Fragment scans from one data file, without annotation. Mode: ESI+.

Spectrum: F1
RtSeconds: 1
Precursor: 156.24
mz: [70.927, 74.049, 96.937, 111.988, 129.832]
height: [6, 43, 12, 100, 10]

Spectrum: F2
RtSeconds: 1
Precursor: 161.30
mz: [59.934, 83.899, 89.955, 99.956, 100.921, 101.870, 103.025, 113.965, 114.960, 115.976, 117.050, 118.024, 130.024, 131.982, 133.014, 141.980, 143.007, 144.015]
height: [77, 47, 18, 4, 45, 5, 47, 59, 43, 24, 4, 17, 12, 100, 48, 7, 58, 23]

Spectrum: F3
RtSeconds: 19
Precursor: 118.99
mz: [57.843, 58.789, 59.800, 71.991]
height: [100, 55, 6, 13]

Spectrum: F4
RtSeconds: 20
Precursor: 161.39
mz: [59.931, 83.982, 89.965, 101.011, 102.047, 102.947, 114.909, 118.053, 132.002, 132.959, 142.986, 144.009, 145.003, 152.139]
height: [100, 39, 16, 13, 15, 66, 16, 13, 9, 42, 40, 23, 14, 4]

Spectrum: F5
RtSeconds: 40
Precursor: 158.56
mz: [73.966, 111.936, 113.016, 114.034]
height: [12, 12, 16, 100]

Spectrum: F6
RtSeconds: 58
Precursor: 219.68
mz: [89.913, 102.018, 116.910, 118.062, 119.043, 132.944, 149.140, 150.905, 160.024, 162.139, 176.109, 177.148, 201.014, 202.018]
height: [7, 19, 37, 100, 43, 25, 4, 9, 9, 7, 40, 15, 22, 11]

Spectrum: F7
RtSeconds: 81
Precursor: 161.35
mz: [59.898, 83.920, 86.005, 89.971, 99.956, 100.921, 101.994, 102.892, 113.977, 114.987, 116.965, 118.034, 128.060, 129.998, 131.908, 132.907, 135.000, 142.982, 144.051, 145.134, 151.818]
height: [74, 100, 5, 45, 7, 59, 15, 43, 14, 30, 8, 15, 6, 32, 39, 70, 10, 94, 32, 4, 8]

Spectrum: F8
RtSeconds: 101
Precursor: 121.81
mz: [74.998, 80.929, 92.968, 103.055, 104.002, 104.998, 110.860]
height: [7, 29, 14, 100, 23, 17, 5]

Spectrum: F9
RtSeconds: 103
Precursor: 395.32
mz: [119.928, 134.134, 134.847, 148.833, 162.804, 163.944, 175.175, 175.926, 177.123, 219.746, 225.818, 226.806, 234.858, 236.752, 239.124, 239.734, 252.278, 252.828, 377.414, 377.965, 380.345]
height: [4, 4, 5, 3, 7, 3, 11, 17, 4, 12, 4, 10, 4, 4, 81, 99, 49, 100, 30, 16, 63]

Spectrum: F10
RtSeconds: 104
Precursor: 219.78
mz: [83.967, 89.948, 102.042, 117.027, 117.917, 119.059, 132.892, 144.995, 160.901, 163.095, 173.207, 176.013, 177.022, 178.192, 182.977, 200.135, 201.006, 202.083, 203.162]
height: [7, 6, 27, 55, 100, 84, 43, 6, 12, 3, 9, 81, 15, 4, 8, 11, 69, 29, 17]

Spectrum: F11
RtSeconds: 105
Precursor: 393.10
mz: [119.927, 160.973, 174.983, 222.066, 226.038, 230.129, 232.211, 238.035, 239.069, 240.103, 252.119, 253.049, 280.073, 281.095, 292.136, 294.194, 295.143, 296.196, 306.168, 308.115, 320.137, 334.097, 336.187, 360.302, 362.177, 375.265, 377.235, 378.298, 379.238]
height: [4, 10, 16, 4, 4, 7, 6, 34, 23, 3, 35, 17, 6, 5, 4, 4, 18, 3, 4, 5, 3, 3, 3, 7, 11, 6, 46, 13, 100]

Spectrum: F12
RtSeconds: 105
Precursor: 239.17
mz: [118.953, 143.145, 144.924, 146.057, 146.972, 160.924, 170.988, 183.123, 193.014, 193.984, 195.007, 196.067, 197.134, 198.026, 209.024, 209.988, 210.998, 212.025, 220.017, 220.992, 222.041, 222.996, 224.056, 225.073]
height: [15, 3, 9, 9, 8, 9, 29, 6, 8, 9, 25, 9, 5, 4, 3, 100, 83, 8, 22, 22, 56, 37, 45, 19]

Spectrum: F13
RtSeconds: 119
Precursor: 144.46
mz: [83.899, 96.924, 97.992, 126.017, 128.001]
height: [26, 12, 57, 33, 100]

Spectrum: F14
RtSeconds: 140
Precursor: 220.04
mz: [101.989, 116.865, 118.010, 119.043, 130.045, 132.954, 148.909, 159.045, 161.058, 173.132, 176.091, 177.083, 200.991, 202.071, 202.959]
height: [51, 20, 100, 96, 4, 5, 6, 13, 9, 5, 34, 20, 76, 28, 4]

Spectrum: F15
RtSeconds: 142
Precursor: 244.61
mz: [118.023, 119.902, 129.085, 147.033, 156.022, 167.999, 168.918, 169.903, 181.000, 184.160, 184.962, 200.137, 214.158, 217.056, 226.041, 227.015, 228.149]
height: [17, 19, 6, 20, 14, 3, 7, 6, 36, 4, 15, 19, 3, 41, 58, 100, 17]

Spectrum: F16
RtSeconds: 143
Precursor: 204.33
mz: [73.907, 99.904, 112.868, 114.028, 124.977, 125.989, 139.911, 143.000, 143.995, 158.043, 184.967, 186.040, 187.065]
height: [35, 18, 20, 5, 15, 9, 7, 61, 5, 5, 100, 29, 3]

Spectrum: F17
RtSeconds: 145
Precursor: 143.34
mz: [73.887, 74.985, 95.948, 96.902, 97.943, 101.003, 124.996]
height: [19, 3, 23, 100, 8, 26, 7]

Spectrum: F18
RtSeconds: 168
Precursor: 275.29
mz: [117.983, 155.930, 156.965, 157.910]
height: [8, 100, 77, 77]

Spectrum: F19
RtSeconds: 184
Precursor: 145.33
mz: [59.910, 83.949, 86.046, 86.947, 97.006, 97.995, 99.042, 102.008, 104.006, 114.133, 118.038, 127.944, 128.988]
height: [5, 3, 9, 4, 7, 36, 3, 9, 7, 3, 10, 100, 16]

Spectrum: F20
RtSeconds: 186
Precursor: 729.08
mz: [267.223, 283.159, 303.248, 319.210, 320.327, 385.248, 386.156, 401.227, 402.309, 409.261, 410.305, 411.363, 503.265, 519.339, 527.426, 528.439, 529.413, 543.366, 609.379, 610.461, 611.362, 685.398, 709.573, 710.515, 711.511]
height: [3, 3, 18, 100, 5, 18, 3, 49, 5, 52, 12, 50, 3, 20, 50, 13, 48, 5, 73, 20, 39, 11, 7, 13, 6]

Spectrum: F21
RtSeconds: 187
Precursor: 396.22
mz: [161.089, 175.075, 233.264, 238.153, 239.154, 240.135, 252.190, 253.126, 254.108, 363.324, 378.319, 379.309, 380.378, 381.292]
height: [4, 3, 3, 13, 25, 12, 8, 15, 7, 8, 8, 8, 100, 12]

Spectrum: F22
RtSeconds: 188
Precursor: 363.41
mz: [145.056, 181.158, 182.082, 209.092, 210.163, 211.084, 221.021, 222.042, 223.020, 224.165, 234.013, 235.117, 236.119, 237.111, 238.120, 249.145, 250.206, 264.046, 265.264, 277.278, 278.324, 346.197, 347.353]
height: [3, 6, 4, 4, 4, 3, 51, 100, 53, 15, 4, 7, 11, 13, 4, 5, 4, 8, 6, 3, 3, 11, 3]

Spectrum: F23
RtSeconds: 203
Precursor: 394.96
mz: [176.798, 219.807, 231.752, 232.739, 238.167, 238.761, 379.319, 380.032]
height: [5, 8, 7, 15, 38, 88, 71, 100]

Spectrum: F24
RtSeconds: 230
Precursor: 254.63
mz: [196.072, 212.106, 220.040, 237.185, 238.110]
height: [4, 6, 5, 100, 4]

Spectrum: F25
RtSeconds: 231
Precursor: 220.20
mz: [149.063, 151.040, 176.965, 178.121, 192.106]
height: [14, 15, 100, 5, 5]

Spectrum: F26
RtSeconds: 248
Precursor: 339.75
mz: [128.026, 149.106, 155.979, 163.156, 170.142, 177.131, 184.148, 192.043, 198.144, 201.112, 202.119, 212.197, 226.185, 227.191, 240.227, 241.224, 254.242, 255.271, 268.160, 303.253, 304.214, 321.257, 322.242, 323.226]
height: [3, 3, 7, 5, 5, 4, 5, 24, 5, 5, 7, 5, 5, 3, 7, 5, 7, 3, 4, 49, 25, 100, 55, 4]

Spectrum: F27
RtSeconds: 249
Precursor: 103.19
mz: [55.918, 57.948, 61.953, 74.012, 83.979, 84.902, 85.956, 86.916]
height: [5, 20, 3, 100, 25, 25, 58, 78]

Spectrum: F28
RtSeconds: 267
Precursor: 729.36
mz: [303.266, 305.218, 319.185, 320.364, 385.279, 401.249, 409.362, 410.231, 411.203, 519.391, 527.442, 528.465, 529.372, 609.430, 610.385, 611.424, 625.461, 685.420, 710.366, 711.343]
height: [11, 3, 94, 8, 5, 58, 10, 13, 100, 26, 7, 13, 89, 7, 31, 62, 4, 24, 9, 17]

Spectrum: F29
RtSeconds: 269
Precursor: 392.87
mz: [160.016, 161.011, 175.046, 222.083, 226.040, 230.176, 232.210, 238.102, 239.067, 240.092, 245.925, 252.089, 253.107, 278.171, 280.169, 281.093, 292.168, 294.140, 295.155, 296.164, 306.168, 307.161, 308.098, 309.127, 320.185, 334.152, 335.193, 348.271, 360.252, 361.256, 362.247, 375.287, 376.308, 377.209, 378.199, 379.237]
height: [6, 17, 32, 6, 7, 18, 5, 50, 29, 7, 8, 59, 31, 6, 9, 10, 9, 9, 47, 9, 10, 5, 6, 6, 11, 7, 6, 6, 18, 8, 11, 16, 7, 100, 31, 76]

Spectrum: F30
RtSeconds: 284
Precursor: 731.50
mz: [218.933, 319.170, 320.166, 401.215, 402.300, 411.209, 412.216, 413.413, 426.343, 519.333, 520.353, 529.387, 530.450, 531.477, 611.398, 612.335, 613.403, 614.337, 626.433, 687.353, 712.375, 713.514]
height: [4, 76, 46, 40, 33, 40, 58, 11, 4, 15, 25, 22, 61, 10, 21, 100, 12, 3, 5, 10, 17, 8]

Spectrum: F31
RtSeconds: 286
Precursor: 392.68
mz: [147.990, 159.984, 160.975, 174.028, 174.966, 222.044, 224.049, 226.016, 230.171, 238.027, 239.036, 240.014, 252.141, 253.062, 254.112, 278.088, 280.108, 281.098, 292.136, 293.080, 294.090, 295.114, 296.285, 306.185, 309.123, 320.142, 321.276, 334.208, 335.204, 360.276, 361.254, 375.284, 376.261, 377.228, 378.236, 379.268]
height: [4, 4, 12, 4, 27, 5, 4, 6, 15, 21, 20, 7, 39, 15, 4, 5, 7, 9, 8, 5, 10, 43, 8, 12, 4, 9, 5, 8, 5, 17, 5, 14, 7, 100, 26, 7]

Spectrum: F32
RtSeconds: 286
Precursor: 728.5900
mz: [303.257, 319.182, 320.295, 385.267, 386.098, 401.217, 402.314, 409.205, 410.338, 411.187, 519.410, 527.422, 528.482, 529.468, 609.370, 610.495, 623.273, 628.456, 684.373, 685.321, 709.466, 710.422, 711.332]
height: [31, 76, 7, 37, 3, 46, 4, 87, 11, 8, 20, 75, 18, 7, 100, 18, 4, 3, 10, 14, 20, 21, 5]

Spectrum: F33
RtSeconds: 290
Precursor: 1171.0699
mz: [868.231, 869.358, 1024.492, 1025.478, 1026.529, 1027.536, 1050.424, 1051.373, 1052.364, 1053.339, 1054.332, 1079.401, 1112.412, 1113.400, 1131.498, 1132.500, 1133.407, 1134.291, 1135.439, 1151.373, 1152.236, 1153.347]
height: [4, 3, 24, 11, 22, 4, 84, 68, 100, 27, 7, 8, 5, 5, 12, 12, 14, 6, 3, 4, 24, 10]

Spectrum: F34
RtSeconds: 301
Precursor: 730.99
mz: [305.232, 319.217, 320.201, 401.250, 402.359, 411.259, 412.306, 425.276, 519.344, 520.387, 529.400, 530.437, 611.305, 612.214, 625.447, 711.507, 712.572]
height: [5, 99, 13, 56, 10, 84, 14, 3, 42, 9, 71, 16, 100, 28, 4, 9, 5]

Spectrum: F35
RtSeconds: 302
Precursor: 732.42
mz: [246.001, 283.229, 301.089, 319.270, 320.257, 321.276, 395.331, 401.284, 402.310, 403.300, 411.284, 412.341, 413.265, 414.406, 513.412, 519.422, 520.464, 521.479, 529.562, 530.418, 531.477, 532.541, 595.331, 612.250, 613.328, 614.402, 699.403, 713.415, 714.484, 715.347]
height: [7, 5, 7, 72, 12, 10, 29, 29, 14, 11, 8, 17, 45, 4, 6, 22, 15, 10, 4, 11, 78, 8, 8, 6, 100, 16, 4, 27, 17, 3]

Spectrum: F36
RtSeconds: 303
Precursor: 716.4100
mz: [283.247, 319.277, 320.321, 396.262, 397.238, 398.270, 401.214, 402.291, 514.433, 515.418, 516.383, 519.421, 596.417, 597.376, 598.367, 697.404]
height: [3, 100, 15, 4, 87, 18, 57, 12, 5, 63, 14, 7, 9, 89, 17, 5]

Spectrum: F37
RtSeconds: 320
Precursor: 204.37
mz: [69.995, 99.891, 113.001, 114.072, 124.940, 125.950, 140.026, 142.943, 143.972, 157.882, 161.119, 175.004, 184.960, 185.995, 186.927]
height: [3, 32, 5, 6, 17, 10, 10, 42, 4, 7, 5, 4, 100, 34, 8]

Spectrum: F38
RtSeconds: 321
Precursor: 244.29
mz: [113.931, 129.048, 146.957, 167.807, 168.959, 169.906, 181.103, 185.049, 194.988, 200.071, 217.109, 224.995, 226.057, 227.066, 228.063]
height: [5, 3, 8, 42, 3, 4, 4, 4, 3, 8, 6, 100, 38, 33, 7]

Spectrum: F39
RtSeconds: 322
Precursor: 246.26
mz: [100.049, 118.040, 119.987, 128.998, 147.000, 147.992, 155.971, 158.090, 169.898, 171.113, 176.070, 180.981, 182.047, 185.204, 188.209, 189.130, 190.106, 200.109, 201.045, 202.094, 215.242, 217.022, 217.999, 219.130, 226.951, 228.083, 228.978, 230.088]
height: [4, 30, 17, 12, 9, 9, 19, 5, 32, 4, 5, 70, 4, 8, 5, 10, 6, 4, 11, 9, 3, 51, 7, 12, 100, 64, 42, 30]

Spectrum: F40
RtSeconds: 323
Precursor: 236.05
mz: [118.089, 132.002, 137.937, 148.922, 162.047, 165.962, 189.912, 207.054, 216.984]
height: [100, 25, 3, 5, 14, 26, 4, 17, 5]

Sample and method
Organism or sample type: Streptomyces coelicolor
Mass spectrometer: LTQ FT
Preparation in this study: nanoDESI-MS directly from colonies on agar; polar and non-polar extraction solvents; LTQ FT instrument.
Sample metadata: treatment: HYM signaling metabolite; method: nanoDESI-MS non-polar; material: colony on agar; time: day 3
Dataset: Streptomyces coelicolor vs. bacterial signaling molecules
